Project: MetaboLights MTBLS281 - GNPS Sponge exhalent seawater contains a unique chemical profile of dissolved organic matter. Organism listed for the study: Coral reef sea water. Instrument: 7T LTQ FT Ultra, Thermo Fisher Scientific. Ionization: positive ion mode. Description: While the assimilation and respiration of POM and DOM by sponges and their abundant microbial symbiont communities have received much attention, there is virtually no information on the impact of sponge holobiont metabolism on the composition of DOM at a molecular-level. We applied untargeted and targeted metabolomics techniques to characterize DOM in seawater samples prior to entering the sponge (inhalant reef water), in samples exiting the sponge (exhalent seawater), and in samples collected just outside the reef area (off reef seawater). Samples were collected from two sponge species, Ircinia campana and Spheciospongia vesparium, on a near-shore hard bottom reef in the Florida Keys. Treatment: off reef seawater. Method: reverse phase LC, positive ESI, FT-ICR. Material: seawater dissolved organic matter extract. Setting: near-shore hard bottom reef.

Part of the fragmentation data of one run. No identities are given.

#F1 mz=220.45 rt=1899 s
203.1166/100.0;
202.0386/91.3;
204.1148/82.9;
178.1647/53.9;
192.1841/39.3;
179.1950/33.9;
176.1942/32.4;
177.1245/30.7;
205.2256/25.5;
150.1243/24.5;
160.9821/23.5;
164.0410/22.6;
189.0638/22.6;
163.0528/20.9;
113.9507/17.3;
136.0192/16.0;
162.2041/15.7;
174.1500/14.4;
191.0352/14.0;
193.0990/12.9;
175.1562/10.6;
138.1261/10.1

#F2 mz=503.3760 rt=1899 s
487.1244/100.0;
485.3197/71.5;
460.2300/21.5;
486.3017/17.7;
458.2137/16.6;
474.2493/16.3;
192.8975/15.9;
475.2088/14.1;
431.0880/11.1;
459.2188/10.1;
343.0910/9.0;
401.0255/8.8;
445.0854/8.2;
403.3527/7.7;
429.2940/7.4;
358.1369/7.3;
310.2599/7.1;
471.1384/7.0;
455.2816/6.5;
435.8425/6.1;
435.0657/6.0;
359.0868/6.0

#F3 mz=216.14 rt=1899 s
175.0378/100.0;
198.1469/80.6;
199.2328/73.9;
188.1112/51.9;
173.9984/48.6;
157.0421/36.9;
201.0517/35.5;
201.8732/27.5;
158.1050/26.7;
133.9745/25.7;
172.8803/23.2;
189.1312/21.6;
133.0146/21.4;
207.1442/18.7;
148.0336/17.0;
187.0853/15.8;
172.0383/14.6;
158.9716/12.2;
156.1004/11.2;
184.1520/10.0;
169.0935/9.1;
199.9378/7.2

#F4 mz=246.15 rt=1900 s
228.1195/100.0;
218.1276/44.6;
187.1159/39.5;
231.1283/39.4;
229.1140/33.0;
205.0525/30.2;
202.1351/25.6;
203.1007/25.4;
215.1329/20.7;
186.1813/19.7;
204.0767/19.4;
216.1864/18.9;
200.0603/17.5;
190.0965/17.0;
175.1548/16.1;
176.0638/16.0;
189.2339/12.8;
223.2055/12.6;
201.0927/11.9;
163.0916/11.4;
173.1965/8.8;
161.1216/8.7

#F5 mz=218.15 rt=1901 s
200.0685/100.0;
201.1068/63.8;
190.1342/54.9;
203.1538/48.9;
174.1683/48.5;
176.1102/34.9;
177.0853/31.7;
188.2171/24.3;
160.9016/23.7;
189.1542/23.1;
191.0896/22.6;
147.9866/20.5;
185.2328/18.2;
136.1208/16.8;
172.0195/15.9;
162.1984/14.6;
159.9541/12.2;
149.1793/11.8;
126.1078/11.4;
157.9300/10.6;
159.1761/8.8;
175.0739/8.7

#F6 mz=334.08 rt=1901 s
316.1103/100.0;
315.1253/35.4;
290.2224/30.6;
288.2114/17.9;
288.9942/17.5;
276.2698/17.0;
317.1470/16.7;
306.1197/16.3;
292.1984/15.3;
274.2106/13.4;
272.9844/9.8;
298.0947/9.8;
261.2044/8.7;
229.0429/8.3;
175.8846/7.6;
305.2536/7.6;
291.1793/7.6;
303.2699/7.5;
262.2498/7.2;
301.9513/6.5;
287.1618/6.2;
244.2656/5.5

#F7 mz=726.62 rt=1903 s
709.1166/100.0;
708.2659/55.0;
432.0573/52.4;
680.1390/47.8;
430.9610/33.4;
667.3716/23.6;
450.2399/21.4;
541.6271/19.8;
684.0830/14.9;
694.4705/14.7;
334.2144/14.6;
659.0966/14.4;
479.3690/13.5;
546.4986/13.4;
390.3849/13.1;
406.3930/12.9;
644.3822/12.6;
474.2631/12.5;
540.3225/12.5;
680.6931/12.2;
461.9138/12.2;
558.1302/12.2

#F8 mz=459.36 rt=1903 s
442.2095/100.0;
441.1967/95.2;
414.4593/34.4;
415.2632/33.1;
290.2320/30.9;
413.1692/30.9;
416.2814/29.9;
331.1847/26.8;
417.2609/23.2;
432.1316/22.7;
400.2166/19.8;
313.2285/16.9;
431.4220/16.4;
399.2253/15.9;
401.1092/15.0;
429.4236/13.9;
318.2195/13.7;
374.3180/13.5;
360.9923/13.0;
403.2908/12.6;
300.2345/12.1;
418.1828/11.9

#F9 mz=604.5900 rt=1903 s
586.2667/100.0;
536.1139/35.9;
543.2017/33.9;
557.9059/33.3;
561.3969/32.4;
537.1267/31.5;
587.3864/31.0;
518.1489/28.4;
546.1849/27.0;
450.3246/25.9;
560.0026/24.8;
560.5151/22.4;
544.1929/18.5;
229.1987/18.5;
558.9208/18.1;
417.3826/18.1;
520.7247/17.7;
533.3807/16.9;
547.1566/16.2;
574.8767/15.7;
532.3318/15.7;
575.3915/14.4

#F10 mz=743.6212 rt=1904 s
725.4682/100.0;
700.2966/37.4;
377.3226/34.8;
491.0481/30.8;
715.3510/25.2;
453.4521/25.0;
495.1333/24.7;
698.4692/24.7;
672.2536/23.8;
697.5558/23.2;
433.1929/20.6;
683.7563/20.5;
686.5333/19.5;
224.2262/18.6;
389.2595/17.6;
571.2665/15.3;
553.6504/14.9;
701.4124/14.9;
384.1664/14.1;
534.1326/13.8;
604.6364/13.5;
493.0326/12.8

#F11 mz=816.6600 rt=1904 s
758.4926/100.0;
774.6253/49.7;
776.1119/36.9;
726.5444/24.1;
465.1903/23.7;
752.9041/14.4;
245.0736/14.4;
779.6595/13.7;
499.3625/13.7;
788.9820/13.5;
800.4835/13.2;
772.9769/12.1;
448.0186/10.5;
460.2550/9.8;
633.9791/9.7;
476.0236/8.8;
388.3417/7.1;
756.5797/7.0;
612.7867/6.6;
773.6835/6.5;
763.4067/6.5;
793.6730/6.5

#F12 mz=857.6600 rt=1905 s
815.2798/100.0;
815.8344/65.9;
827.4399/57.7;
500.3364/53.5;
599.2938/48.4;
545.2469/45.6;
536.4077/37.8;
699.9956/33.5;
407.0988/31.0;
443.2275/29.6;
386.0929/24.5;
799.9205/23.8;
779.3093/21.1;
725.5858/18.8;
789.6612/18.8;
567.0322/18.1;
799.2773/16.8;
839.2003/16.1;
759.2793/15.7;
773.4480/14.9;
400.4659/14.7;
454.1108/14.4

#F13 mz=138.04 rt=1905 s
109.9791/100.0;
96.9238/74.3;
121.0734/54.5;
94.8803/46.4;
55.9755/44.8;
111.0343/41.6;
119.9709/28.6;
57.0007/16.0;
85.0163/12.3;
93.0437/11.8;
93.9000/11.2;
136.0288/5.6;
69.0394/3.3

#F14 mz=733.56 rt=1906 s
715.1318/100.0;
686.4903/54.4;
629.9141/52.8;
613.7221/44.8;
446.1224/44.4;
399.1669/42.8;
697.1698/40.9;
665.2766/40.5;
357.0907/39.0;
703.5388/34.1;
448.3218/30.6;
716.4121/30.5;
596.7398/29.3;
701.4077/29.2;
437.1318/28.1;
520.3342/28.0;
659.1989/26.3;
480.0670/24.7;
633.3364/23.5;
689.3971/22.1;
601.1564/21.9;
377.1866/20.3

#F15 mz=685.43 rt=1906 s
649.4606/100.0;
667.2818/96.0;
613.3840/70.4;
525.2887/70.0;
627.3965/56.2;
640.4675/46.5;
676.4447/44.8;
638.8684/40.8;
641.3964/39.7;
643.8061/36.9;
511.2315/36.8;
523.4427/35.8;
373.1043/35.0;
535.3130/33.7;
341.7389/32.8;
540.4235/30.3;
639.4851/29.4;
538.5715/29.0;
348.0698/27.0;
597.2997/26.5;
614.4059/25.5;
629.2325/25.4

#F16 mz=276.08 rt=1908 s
258.1248/100.0;
257.0948/30.4;
230.0944/24.8;
232.1287/18.4;
202.0736/16.7;
233.2068/16.3;
248.1803/16.0;
216.0892/15.5;
231.1748/13.3;
206.0681/12.6;
190.0892/12.0;
261.1699/11.7;
218.0403/11.4;
234.1487/11.1;
217.1915/10.6;
203.0774/10.0;
245.1118/9.9;
220.0528/9.4;
174.0061/9.3;
204.0940/8.8;
259.1764/8.6;
247.0850/8.3

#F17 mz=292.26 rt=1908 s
219.1508/100.0;
274.1849/18.2;
275.1770/11.4;
264.1861/7.3;
246.1662/4.7;
248.2678/4.5;
247.0405/4.1;
232.0889/3.6;
250.2818/3.4;
278.1297/3.1;
233.2332/3.1;
277.1306/2.9;
206.9182/2.7;
265.1518/2.7;
256.2901/2.4;
204.0470/2.2;
231.0852/2.0;
251.0437/2.0;
224.2462/1.7;
263.2604/1.7;
234.2639/1.7;
191.2238/1.6

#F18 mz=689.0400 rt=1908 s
671.3038/100.0;
670.7152/83.3;
671.8172/62.7;
570.1966/58.2;
615.6172/56.1;
642.1164/51.1;
556.1775/49.5;
469.1532/49.3;
645.2833/46.3;
550.5408/45.1;
559.2593/39.1;
392.4308/38.6;
660.6288/37.4;
562.3099/36.7;
625.4827/35.3;
527.2028/34.6;
292.2309/34.1;
557.4365/32.1;
631.0988/32.0;
393.2802/27.0;
362.3228/25.6;
366.2472/24.8

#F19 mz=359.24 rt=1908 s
341.2332/100.0;
342.2541/86.3;
313.1067/40.3;
315.2824/35.7;
331.0968/28.8;
316.2051/26.8;
340.4228/26.4;
314.2723/25.1;
286.1800/24.2;
330.2556/21.1;
296.0129/20.6;
332.3534/20.3;
328.1458/19.1;
233.1165/15.7;
299.2337/15.3;
295.1390/15.2;
256.0789/15.1;
301.0695/15.0;
322.9633/14.8;
288.2391/14.6;
231.0718/14.5;
317.2907/14.3

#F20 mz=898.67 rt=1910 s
880.5364/100.0;
456.2696/86.6;
372.8133/72.3;
889.8275/61.6;
854.4285/57.8;
836.0700/57.6;
438.5287/48.5;
639.3242/47.5;
524.7413/45.4;
770.7707/39.5;
577.0963/37.2;
851.9781/34.1;
567.0229/33.2;
641.4220/32.8;
619.8530/32.6;
319.2427/32.2;
814.0347/30.0;
752.0740/29.0;
566.4093/28.0;
853.5698/27.9;
570.5046/27.7;
278.9460/27.2

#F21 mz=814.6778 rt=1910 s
757.6413/100.0;
773.3545/57.1;
755.2175/13.9;
729.5104/13.5;
601.5451/13.4;
797.9469/12.1;
727.3667/11.7;
757.0660/11.4;
330.9771/11.3;
545.5762/11.1;
701.3408/10.9;
468.8786/10.3;
323.2606/10.0;
747.2653/9.9;
505.6588/9.7;
725.4842/9.3;
400.3418/8.6;
655.3146/7.9;
752.1163/7.4;
366.9242/6.9;
537.2630/6.8;
641.5352/6.7

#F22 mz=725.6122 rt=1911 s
430.9457/100.0;
679.1785/17.9;
449.2917/17.9;
473.4045/10.7;
681.3719/8.7;
275.9604/8.4;
645.3420/7.9;
461.2398/7.3;
708.1061/7.1;
589.2473/6.9;
663.5282/6.8;
497.1613/5.8;
697.9600/5.7;
664.8097/5.5;
706.8817/5.4;
564.9616/5.2;
448.7310/5.0;
597.5538/4.9;
588.6818/4.9;
472.2164/4.9;
401.0031/4.8;
558.8398/4.6

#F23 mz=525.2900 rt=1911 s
525.2833/100.0;
507.2327/19.6;
479.2222/7.5;
508.3012/6.6;
481.0480/5.9;
465.3656/5.8;
497.2128/4.6;
482.2963/4.4;
351.2716/4.3;
464.2587/4.1;
467.1987/3.8;
401.4491/3.2;
510.0420/3.1;
457.0490/3.0;
363.1805/3.0;
325.2419/3.0;
439.9441/2.9;
516.1489/2.7;
490.3212/2.7;
451.6615/2.7;
461.3321/2.6;
439.3062/2.4

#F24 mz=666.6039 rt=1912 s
648.0439/100.0;
638.1192/49.8;
666.5968/47.7;
622.3735/37.4;
530.0374/36.9;
431.3751/31.2;
649.2384/31.0;
625.3159/30.0;
599.0864/29.8;
505.1949/28.3;
545.3253/28.1;
527.4260/28.0;
566.5083/27.0;
623.1696/26.7;
530.9053/26.0;
435.4183/25.8;
341.3282/24.8;
580.8160/23.1;
561.3472/23.0;
553.4315/22.7;
535.3087/22.1;
598.0333/22.0

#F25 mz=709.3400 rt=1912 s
589.5552/100.0;
663.4430/92.6;
681.2706/89.5;
691.5472/77.3;
651.5607/74.1;
235.2275/73.2;
665.5999/67.7;
682.3956/61.1;
648.6333/57.2;
519.4761/51.9;
595.3347/51.5;
631.1635/50.6;
624.0400/47.9;
680.4823/46.2;
333.0066/40.8;
679.5474/40.5;
609.3002/40.3;
455.1508/40.0;
672.8844/37.5;
491.5710/36.7;
423.8366/36.0;
387.4608/35.4

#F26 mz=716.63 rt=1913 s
698.4809/100.0;
673.3632/60.1;
361.1237/55.1;
688.4404/50.2;
699.3687/49.7;
689.3208/49.0;
670.1545/42.7;
672.4427/36.3;
331.0711/34.4;
575.4821/32.4;
592.5283/31.1;
595.5007/30.5;
571.4237/29.6;
408.3165/28.9;
596.1746/28.7;
617.2645/28.7;
356.1540/28.4;
303.2415/27.2;
513.1428/26.2;
476.2570/25.9;
528.3242/25.3;
293.9688/24.8

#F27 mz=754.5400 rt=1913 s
695.4612/100.0;
736.3995/26.0;
571.5516/16.1;
422.0941/8.1;
426.0719/5.9;
656.5533/5.5;
424.3047/5.5;
727.2694/5.2;
711.5683/5.0;
489.2442/5.0;
420.2308/4.7;
597.2428/4.6;
564.4823/4.4;
608.2957/4.4;
388.0036/4.1;
594.1624/3.9;
605.1149/3.7;
717.8374/3.7;
517.0714/3.7;
648.6735/3.5;
311.3513/3.1;
682.9554/2.8

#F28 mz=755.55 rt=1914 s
696.3626/100.0;
755.5524/52.1;
727.9373/36.6;
709.4232/26.8;
571.2509/25.0;
550.7659/21.5;
708.6916/21.0;
651.4824/20.4;
711.4066/18.8;
695.0717/18.7;
687.3916/17.1;
572.3172/15.7;
689.1521/15.5;
268.1226/14.9;
447.3327/13.2;
424.2433/12.0;
646.3132/11.8;
712.0873/11.6;
497.0947/10.8;
332.1489/10.7;
232.0702/10.0;
686.4031/10.0

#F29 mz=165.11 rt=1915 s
123.8991/100.0;
147.9327/94.0;
82.9430/39.0;
122.9868/34.3;
147.0025/25.5;
137.0565/19.6;
95.0138/8.1;
137.9488/7.8;
58.9145/5.0;
162.1572/4.1;
121.1243/3.3;
106.9725/3.2;
151.8069/2.8

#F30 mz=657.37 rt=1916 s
639.1706/100.0;
597.2114/29.4;
586.4194/27.5;
621.1400/26.5;
613.2308/26.5;
619.0348/23.9;
571.5288/23.8;
570.8314/20.5;
421.2794/19.0;
610.7582/19.0;
288.3618/16.1;
545.5638/15.5;
369.1868/14.8;
322.3722/14.5;
521.4132/13.9;
428.8665/12.6;
525.0899/12.3;
530.8481/12.2;
539.4762/12.0;
640.0978/11.5;
598.5668/11.3;
572.7840/11.0
